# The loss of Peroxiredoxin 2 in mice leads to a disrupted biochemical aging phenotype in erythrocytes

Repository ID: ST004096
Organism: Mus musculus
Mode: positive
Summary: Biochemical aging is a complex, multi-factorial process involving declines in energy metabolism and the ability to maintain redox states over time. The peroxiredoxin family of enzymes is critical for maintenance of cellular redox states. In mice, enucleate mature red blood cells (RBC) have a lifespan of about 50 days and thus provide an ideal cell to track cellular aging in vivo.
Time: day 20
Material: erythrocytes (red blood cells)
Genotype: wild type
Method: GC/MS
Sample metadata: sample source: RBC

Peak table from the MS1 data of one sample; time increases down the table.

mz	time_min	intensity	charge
341.1	12.17	1.2e5	-
217.0	12.17	6.6e4	-
148.1	12.17	6.9e4	-
206.6	12.17	1.7e5	-
77.1	12.17	9.0e4	-
209.1	12.19	1.1e5	-
191.1	12.19	1.0e5	-
71.9	12.20	7.9e4	-
206.1	12.20	6.7e4	-
148.4	12.21	7.5e4	-
72.3	12.21	8.7e4	-
129.1	12.23	7.0e4	-
299.2	12.24	1.1e5	-
299.0	12.24	9.0e4	-
146.0	12.25	8.3e4	-
221.2	12.25	8.2e4	-
74.3	12.27	1.0e5	-
146.6	12.29	1.6e5	-
282.1	12.29	6.7e4	-
299.2	12.30	8.4e4	-
281.2	12.30	1.2e5	-
206.6	12.35	2.3e5	-
280.7	12.36	6.6e4	-
96.1	12.36	8.0e4	-
204.3	12.36	7.7e4	-
95.2	12.37	7.7e4	-
68.8	12.37	6.5e4	-
148.7	12.39	6.9e4	-
72.2	12.40	9.0e4	-
77.9	12.41	1.1e5	-
104.1	12.41	2.8e5	-
69.1	12.41	2.1e5	-
78.3	12.41	1.5e5	-
65.1	12.41	1.2e5	-
119.1	12.41	1.1e5	-
56.1	12.41	1.1e5	-
117.1	12.41	1.1e5	-
102.9	12.41	1.0e5	-
79.0	12.41	1.0e5	-
134.1	12.41	9.9e4	-
70.1	12.41	9.3e4	-
106.0	12.41	8.2e4	-
89.0	12.41	7.5e4	-
83.2	12.41	7.2e4	-
66.9	12.41	7.0e4	-
54.1	12.41	6.4e4	-
67.9	12.41	6.3e4	-
77.1	12.42	1.2e5	-
85.1	12.42	9.0e4	-
90.4	12.42	7.9e4	-
95.1	12.42	8.1e4	-
191.1	12.42	6.3e4	-
96.3	12.43	8.2e4	-
209.2	12.43	8.5e4	-
129.0	12.44	6.7e4	-
146.2	12.47	6.8e4	-
148.0	12.47	6.7e4	-
282.1	12.48	6.3e4	-
221.1	12.48	7.8e4	-
129.1	12.50	6.7e4	-
204.2	12.51	1.1e5	-
86.1	12.51	7.2e4	-
72.3	12.51	1.2e5	-
217.2	12.51	6.3e4	-
193.0	12.52	7.6e4	-
146.2	12.52	6.7e4	-
191.1	12.52	8.3e4	-
209.1	12.52	7.8e4	-
341.3	12.54	7.2e4	1
74.7	12.55	1.2e5	-
192.2	12.55	6.2e4	-
341.1	12.55	7.0e4	1
191.3	12.57	7.0e4	-
217.1	12.57	6.3e4	-
57.1	12.57	1.0e5	-
206.3	12.57	9.6e4	-
283.2	12.57	6.1e4	-
299.2	12.58	2.2e5	-
387.2	12.58	1.5e5	1
128.8	12.58	1.3e5	-
72.2	12.58	9.5e4	-
148.1	12.58	8.6e4	-
97.1	12.58	8.3e4	-
69.1	12.58	8.3e4	-
56.1	12.58	7.8e4	-
83.3	12.58	6.6e4	-
85.1	12.58	6.3e4	-
389.3	12.58	8.3e4	1
341.0	12.58	7.2e4	-
221.2	12.58	6.8e4	-
217.4	12.59	8.1e4	-
208.1	12.59	1.7e5	-
59.1	12.59	6.6e4	-
91.1	12.59	2.2e5	-
79.1	12.59	1.9e5	-
67.1	12.59	1.9e5	-
93.1	12.59	1.8e5	-
77.1	12.59	1.4e5	-
80.1	12.59	1.4e5	-
74.2	12.59	1.2e5	-
117.1	12.59	1.2e5	-
133.2	12.59	1.1e5	-
105.1	12.59	9.5e4	-
95.1	12.59	8.8e4	-
106.2	12.59	7.1e4	-
315.0	12.59	6.6e4	-
55.1	12.60	1.7e5	-
129.2	12.60	1.1e5	-
96.1	12.60	8.5e4	-
81.2	12.60	7.8e4	-
131.1	12.60	6.8e4	-
119.0	12.60	6.6e4	-
120.1	12.60	6.4e4	-
283.2	12.60	6.6e4	-
209.2	12.61	8.7e4	-
96.5	12.63	6.2e4	-
149.2	12.63	6.0e4	-
146.7	12.63	1.3e5	-
206.4	12.66	1.4e5	-
56.2	12.66	7.0e4	-
70.2	12.66	6.5e4	-
131.1	12.66	6.1e4	-
93.0	12.66	6.7e4	-
208.1	12.67	1.6e5	-
133.2	12.68	8.3e4	-
148.1	12.68	6.9e4	-
146.6	12.69	1.3e5	-
313.3	12.70	6.4e4	-
96.2	12.71	8.8e4	-
318.2	12.71	1.3e5	1
299.1	12.71	1.3e5	-
193.1	12.71	7.7e4	-
205.6	12.71	7.7e4	-
315.0	12.71	6.4e4	-
72.3	12.72	1.1e5	-
191.1	12.73	1.0e5	-
221.2	12.74	6.8e4	-
69.1	12.74	6.4e4	-
325.2	12.75	6.1e4	-
208.1	12.75	1.8e5	-
77.1	12.75	7.8e4	-
132.9	12.77	8.3e4	-
206.2	12.78	9.4e4	-
147.7	12.78	7.5e4	-
76.7	12.78	7.2e4	-
193.0	12.79	1.1e5	-
148.2	12.80	8.2e4	-
221.1	12.80	6.3e4	-
149.1	12.81	6.2e4	-
341.2	12.83	8.7e4	1
146.4	12.84	8.3e4	-
282.1	12.84	6.9e4	-
204.3	12.85	7.7e4	-
133.1	12.85	6.8e4	-
299.2	12.86	8.9e4	-
75.4	12.88	6.6e4	-
221.3	12.88	7.0e4	-
355.2	12.89	7.3e4	-
206.5	12.90	1.9e5	-
72.4	12.90	1.5e5	-
281.1	12.92	1.8e5	-
341.1	12.92	8.1e4	-
77.0	12.92	7.4e4	-
57.2	12.93	6.8e4	-
69.0	12.93	6.0e4	-
146.5	12.93	9.9e4	-
221.2	12.93	6.0e4	-
149.0	12.96	6.2e4	-
93.3	12.96	8.3e4	-
299.2	12.97	1.1e5	-
92.9	12.98	6.1e4	-
96.0	12.99	7.4e4	-
193.2	12.99	6.0e4	-
299.0	13.00	8.4e4	-
282.1	13.00	7.6e4	-
74.2	13.01	1.0e5	-
148.1	13.03	7.9e4	-
72.3	13.04	9.9e4	-
282.2	13.04	9.2e4	-
204.2	13.04	6.8e4	-
281.4	13.05	6.7e4	-
129.2	13.05	6.3e4	-
103.4	13.07	1.0e5	-
329.3	13.07	1.0e5	-
67.0	13.07	8.7e4	-
102.8	13.07	7.4e4	-
96.2	13.07	6.9e4	-
71.1	13.07	2.6e5	-
104.1	13.07	2.4e5	-
69.1	13.07	2.0e5	-
78.0	13.07	1.7e5	-
331.3	13.07	1.4e5	-
119.1	13.07	1.4e5	-
56.1	13.07	1.1e5	-
117.2	13.07	1.0e5	-
77.0	13.07	1.0e5	-
85.2	13.07	9.7e4	-
79.0	13.07	8.8e4	-
131.1	13.07	8.2e4	-
106.0	13.07	7.8e4	-
70.0	13.07	7.7e4	-
65.0	13.07	6.9e4	-
83.2	13.07	6.7e4	-
132.7	13.07	1.2e5	-
372.2	13.10	6.7e4	-
57.2	13.12	8.7e4	-
148.1	13.12	1.1e5	-
72.3	13.13	1.1e5	-
96.0	13.15	9.2e4	-
191.0	13.16	1.2e5	-
117.1	13.17	7.5e4	-
91.1	13.17	7.0e4	-
67.0	13.17	6.3e4	-
283.1	13.18	7.0e4	-
55.1	13.18	6.4e4	-
253.2	13.18	6.1e4	-
206.3	13.19	1.1e5	-
91.1	13.19	7.2e4	-
117.1	13.20	1.0e5	-
429.2	13.20	6.7e4	1
282.1	13.20	8.1e4	-
146.5	13.21	6.8e4	-
206.7	13.22	2.4e5	-
147.3	13.22	2.9e5	-
72.4	13.22	1.1e5	-
267.1	13.25	8.1e4	1
193.1	13.25	7.9e4	-
282.1	13.26	8.7e4	-
221.2	13.26	1.5e5	-
355.2	13.26	9.8e4	-
220.8	13.27	6.8e4	-
77.0	13.27	6.2e4	-
95.6	13.27	6.1e4	-
206.4	13.27	1.3e5	-
94.9	13.27	6.2e4	-
266.8	13.29	6.5e4	-
205.9	13.30	1.0e5	-
324.7	13.31	6.2e4	-
327.0	13.32	6.3e4	-
283.0	13.33	7.6e4	-
325.1	13.33	7.0e4	-
429.2	13.34	8.2e4	-
267.2	13.34	7.7e4	-
117.0	13.35	6.5e4	-
96.2	13.36	8.8e4	-
265.1	13.36	6.3e4	-
191.1	13.37	1.5e5	-
72.3	13.37	1.1e5	-
273.2	13.37	8.6e4	-
132.2	13.37	7.7e4	-
55.1	13.37	8.2e4	-
156.1	13.37	7.3e4	-
186.1	13.37	6.5e4	-
162.5	13.38	6.3e4	-
74.1	13.39	1.1e5	-
192.2	13.39	6.0e4	-
69.0	13.40	7.3e4	-
355.2	13.40	6.4e4	-
311.3	13.40	1.2e5	-
204.9	13.40	7.6e4	-
129.2	13.40	6.3e4	-
193.1	13.42	8.3e4	-
342.1	13.42	6.5e4	-
341.1	13.43	1.2e5	-
311.1	13.43	1.3e5	-
312.4	13.43	6.8e4	-
327.0	13.44	6.9e4	-
177.2	13.44	7.5e4	-
148.1	13.44	8.5e4	-
283.2	13.44	6.9e4	-
57.1	13.46	7.1e4	-
119.2	13.46	6.7e4	-
340.6	13.46	7.4e4	-
311.5	13.47	1.1e5	-
95.0	13.47	6.1e4	-
77.1	13.48	7.2e4	-
205.2	13.48	6.3e4	-
221.2	13.48	9.2e4	-
96.4	13.49	7.7e4	-
116.8	13.49	6.4e4	-
72.4	13.49	1.6e5	-
267.2	13.50	7.5e4	-
283.1	13.51	8.0e4	-
75.3	13.51	8.1e4	-
311.0	13.52	8.7e4	-
205.8	13.52	9.1e4	-
132.8	13.52	7.8e4	-
191.1	13.53	1.4e5	-
299.1	13.53	1.0e5	-
355.2	13.53	6.1e4	-
206.3	13.54	1.5e5	-
266.9	13.54	8.6e4	-
149.1	13.54	6.0e4	-
282.1	13.56	1.2e5	-
340.8	13.56	1.2e5	-
267.1	13.56	8.1e4	-
133.2	13.56	6.3e4	-
131.2	13.57	7.0e4	-
265.2	13.57	6.8e4	-
192.7	13.59	1.3e5	-
221.2	13.60	1.0e5	-
354.9	13.60	6.9e4	-
77.1	13.60	6.4e4	-
429.2	13.60	8.3e4	-
118.9	13.60	6.1e4	-
96.1	13.61	1.6e5	-
74.3	13.61	1.1e5	-
341.1	13.62	1.5e5	1
325.1	13.62	7.2e4	-
67.2	13.62	6.1e4	-
74.1	13.63	1.3e5	-
72.1	13.63	8.5e4	-
267.2	13.63	7.0e4	-
205.9	13.63	6.6e4	-
132.4	13.63	7.0e4	-
217.3	13.63	6.5e4	-
146.2	13.64	8.7e4	-
149.1	13.64	6.5e4	-
283.1	13.65	1.1e5	-
327.2	13.65	6.3e4	-
341.3	13.66	8.7e4	-
205.3	13.66	8.3e4	-
117.1	13.66	7.3e4	-
264.7	13.66	7.0e4	-
282.1	13.66	1.1e5	-
135.0	13.66	7.2e4	-
206.2	13.68	1.1e5	-
221.2	13.68	7.3e4	-
249.0	13.68	6.1e4	-
191.1	13.68	1.4e5	-
96.0	13.68	1.3e5	-
266.8	13.68	6.9e4	-
72.3	13.69	1.1e5	-
148.1	13.69	1.0e5	-
190.3	13.69	6.0e4	-
315.1	13.70	6.5e4	-
52.1	13.72	6.4e4	-
96.4	13.72	9.2e4	-
148.0	13.72	6.9e4	-
343.1	13.72	6.1e4	-
69.1	13.73	6.8e4	-
72.4	13.73	1.8e5	-
96.0	13.73	1.4e5	-
55.1	13.73	6.3e4	-
205.5	13.74	7.5e4	-
342.4	13.74	8.6e4	-
95.0	13.75	6.7e4	-
281.9	13.76	9.0e4	-
92.9	13.77	6.2e4	-
210.1	13.77	7.2e4	-
206.0	13.77	1.3e5	-
221.2	13.77	7.5e4	-
355.1	13.77	6.7e4	-
135.2	13.78	8.5e4	-
280.4	13.78	8.1e4	-
117.0	13.78	8.9e4	-
96.3	13.79	7.7e4	-
55.2	13.79	8.3e4	-
429.1	13.79	6.9e4	-
97.1	13.80	6.4e4	-
327.4	13.80	6.0e4	-
206.5	13.80	2.9e5	-
325.0	13.80	8.8e4	-
121.0	13.80	6.4e4	-
327.0	13.81	8.2e4	-
205.9	13.82	7.2e4	-
341.9	13.84	7.3e4	-
311.3	13.84	9.6e4	-
77.1	13.85	6.6e4	-
327.6	13.86	6.4e4	-
340.2	13.86	6.2e4	-
205.3	13.87	8.5e4	-
341.1	13.87	1.7e5	-
149.1	13.88	1.1e5	-
266.6	13.88	6.1e4	-
193.1	13.89	1.2e5	-
74.3	13.89	8.4e4	-
146.3	13.89	7.5e4	-
148.0	13.90	6.9e4	-
355.1	13.91	1.2e5	-
178.9	13.91	6.3e4	-
222.2	13.91	6.1e4	-
72.1	13.91	1.1e5	-
429.1	13.91	8.2e4	-
265.2	13.92	1.4e5	-
342.2	13.92	8.7e4	-
325.1	13.92	7.1e4	-
206.1	13.93	1.3e5	-
131.3	13.93	6.5e4	-
340.3	13.93	6.3e4	-
146.7	13.94	2.4e5	-
221.2	13.95	1.2e5	-
324.8	13.95	6.3e4	-
280.7	13.96	1.9e5	-
55.1	13.99	7.1e4	-
429.2	13.99	8.0e4	-
205.1	14.00	1.1e5	-
299.2	14.01	1.2e5	-
148.1	14.01	1.1e5	-
221.0	14.01	1.1e5	-
